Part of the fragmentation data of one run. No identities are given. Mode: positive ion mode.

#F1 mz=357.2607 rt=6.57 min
dominant: 357.2601. intermediate: 105.0339; 163.0751. minor: 149.0603; 160.9884; 197.0125; 215.0199; 345.1880; 355.2819.

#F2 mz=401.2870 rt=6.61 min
dominant: 401.2879. intermediate: 215.0231. minor: 105.0341; 149.0594; 150.0642; 160.9913; 179.0015; 197.0111; 267.0573; 285.0679; 399.0753; 399.3084.

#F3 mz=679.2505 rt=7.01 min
dominant: 337.1044; 365.1359. intermediate: 338.1064; 366.1394.

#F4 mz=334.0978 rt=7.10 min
dominant: 105.0338; 149.0600. intermediate: 150.0639; 215.0223. minor: 160.9899; 179.0010; 197.0098; 285.0637.

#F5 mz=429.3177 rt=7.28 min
dominant: 429.3176. intermediate: 197.0117; 215.0234. minor: 105.0348; 149.0571; 160.9896; 163.0757; 267.0517; 285.0646; 389.0446; 407.0529.

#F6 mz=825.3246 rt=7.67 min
dominant: 511.2095; 512.2120. intermediate: 337.1045. minor: 513.2166.

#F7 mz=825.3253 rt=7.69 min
dominant: 511.2093; 512.2128. intermediate: 337.1050. minor: 513.2156.

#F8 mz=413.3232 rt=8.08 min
dominant: 413.3233. intermediate: 410.4719. minor: 149.0589; 163.0144; 215.0276.

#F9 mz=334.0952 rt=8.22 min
dominant: 105.0340; 149.0594. intermediate: 150.0625. minor: 215.0189.

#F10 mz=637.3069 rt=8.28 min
dominant: 393.0870; 525.1806; 581.2434; 582.2465; 637.3056. intermediate: 337.0233. minor: 147.1163; 239.0478; 394.0891; 469.1193; 526.1832; 583.2487.

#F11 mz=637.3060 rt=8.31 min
dominant: 337.0235; 393.0859; 525.1802; 581.2429; 582.2465; 637.3058. minor: 147.1165; 239.0465; 394.0892; 469.1176; 526.1833; 583.2499.

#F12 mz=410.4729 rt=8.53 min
dominant: 410.4736. intermediate: 105.0332.

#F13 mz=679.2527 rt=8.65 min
dominant: 337.1047; 365.1357. intermediate: 338.1095; 366.1398.

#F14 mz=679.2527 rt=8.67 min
dominant: 337.1044; 365.1354. intermediate: 366.1409. minor: 338.1092.

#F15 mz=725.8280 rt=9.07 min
dominant: 725.8353. intermediate: 337.1040. minor: 99.0791; 157.1049; 175.1331; 313.2005; 380.2405; 389.2493; 409.7696; 429.2742; 438.2907; 467.3162; 467.8072; 496.3250; 496.8294; 505.3344; 525.3538; 525.8560; 554.3821; 563.3723; 679.4628; 723.4915.

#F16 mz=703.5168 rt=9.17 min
dominant: 365.1348. intermediate: 117.0906; 175.1324; 233.1716; 337.1050; 366.1387. minor: 87.0439; 99.0815; 157.1232; 166.1268; 184.0729; 339.2966.

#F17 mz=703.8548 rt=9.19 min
dominant: 365.1359. intermediate: 117.0905; 175.1333; 337.1014. minor: 115.0756; 157.1215; 184.0734; 184.8899; 233.1738; 338.1030; 339.2844; 366.1395.

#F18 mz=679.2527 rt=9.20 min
dominant: 337.1048; 365.1360. intermediate: 366.1390. minor: 338.1056.

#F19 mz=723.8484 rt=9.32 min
dominant: 117.0901; 175.1358; 233.1757; 337.1036; 342.2213; 365.1333; 371.2381; 380.2425; 389.2472; 409.2682; 409.7693; 438.2881; 447.2942; 467.3074; 496.3315; 505.3247; 525.3530; 525.8497; 554.3702; 563.3794; 621.4170; 679.4678.

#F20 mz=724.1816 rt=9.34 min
dominant: 117.0907; 157.1013; 175.1338; 233.1767; 337.1057; 380.2448; 389.2484; 408.2473; 409.7637; 438.2844; 447.2932; 467.3114; 467.8130; 468.3147; 496.3333; 496.8316; 505.3351; 525.3518; 554.3771; 563.3765; 621.4192; 679.4661.

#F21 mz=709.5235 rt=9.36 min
dominant: 365.1363. intermediate: 108.0864; 117.0902; 137.1073; 157.1231; 166.1261; 175.1344; 233.1744; 337.1049; 366.1391; 621.4156. minor: 87.0450; 99.0813; 115.0748; 176.1360; 291.2142; 313.1976; 389.2517; 505.3363; 563.3776; 679.4567; 707.1536.

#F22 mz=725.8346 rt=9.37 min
dominant: 725.8365. minor: 117.0908; 157.1039; 175.1319; 186.1227; 337.1058; 380.2498; 389.2482; 409.2658; 409.7786; 438.2883; 447.2973; 467.3148; 467.8081; 496.3293; 496.8308; 505.3332; 525.3471; 563.3771; 621.4185; 679.4653; 680.4703.

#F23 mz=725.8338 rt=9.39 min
dominant: 725.8345. minor: 117.0914; 157.1035; 175.1338; 233.1763; 337.1049; 342.2224; 351.2229; 380.2482; 389.2545; 409.2655; 409.7679; 438.2931; 447.2915; 467.3129; 496.3298; 505.3333; 525.3540; 554.3728; 563.3784; 621.4155; 679.4664.

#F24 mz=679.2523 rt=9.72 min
dominant: 337.1042; 365.1360. intermediate: 366.1394. minor: 338.1085.

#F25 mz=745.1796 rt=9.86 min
dominant: 745.1804. intermediate: 337.1041. minor: 117.0919; 175.1350; 184.0737; 380.2494; 389.2538; 409.7757; 438.2907; 438.7852; 447.2921; 467.3089; 467.8062; 496.3242; 496.8322; 505.3290; 525.3571; 525.8578; 563.3781; 621.4194; 737.4936; 738.5045.

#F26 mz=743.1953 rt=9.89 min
dominant: 117.0916; 184.0735; 186.1248; 313.1995; 337.1021; 342.2259; 365.1325; 380.2469; 409.2643; 409.7704; 438.2822; 447.2880; 467.3091; 496.3319; 496.8390; 505.3346; 525.3457; 525.8538; 603.5213; 679.4594; 725.8275; 737.5093.

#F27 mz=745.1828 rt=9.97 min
dominant: 745.1824. intermediate: 467.3065. minor: 99.0796; 115.0751; 117.0914; 184.0721; 233.1727; 337.1061; 380.2470; 389.2513; 409.2707; 438.2892; 438.7942; 447.2957; 496.3284; 496.8342; 505.3331; 525.3504; 554.3636; 563.3757; 621.4192; 737.5106.

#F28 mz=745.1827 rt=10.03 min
dominant: 745.1816. minor: 99.0811; 117.0915; 175.1324; 337.1052; 380.2472; 389.2497; 409.2644; 438.2895; 438.7883; 447.2927; 467.3111; 496.3296; 496.8336; 505.3376; 525.3496; 554.3762; 554.8752; 563.3747; 621.4191; 679.4672; 737.5086.

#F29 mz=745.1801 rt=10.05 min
dominant: 745.1816. minor: 117.0917; 186.1248; 215.1449; 337.1000; 380.2525; 389.2506; 409.2681; 438.2874; 438.7906; 447.2946; 467.3104; 496.3323; 496.8336; 505.3376; 525.3533; 525.8545; 554.3725; 563.3792; 621.4173; 679.4636; 737.4992.

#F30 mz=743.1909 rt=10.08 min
dominant: 117.0923; 175.1361; 186.1248; 380.2455; 389.2492; 409.2692; 409.7729; 438.2909; 438.7885; 447.2936; 467.3098; 467.8117; 496.3300; 496.8342; 505.3251; 525.3517; 525.8528; 554.3746; 563.3694; 621.4124; 679.4608; 737.5078.

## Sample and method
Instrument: maXis
Study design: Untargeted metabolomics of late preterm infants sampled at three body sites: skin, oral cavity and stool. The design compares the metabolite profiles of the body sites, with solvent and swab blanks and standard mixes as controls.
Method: C18 RP-UPLC maXis Impact positive mode
Run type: blank
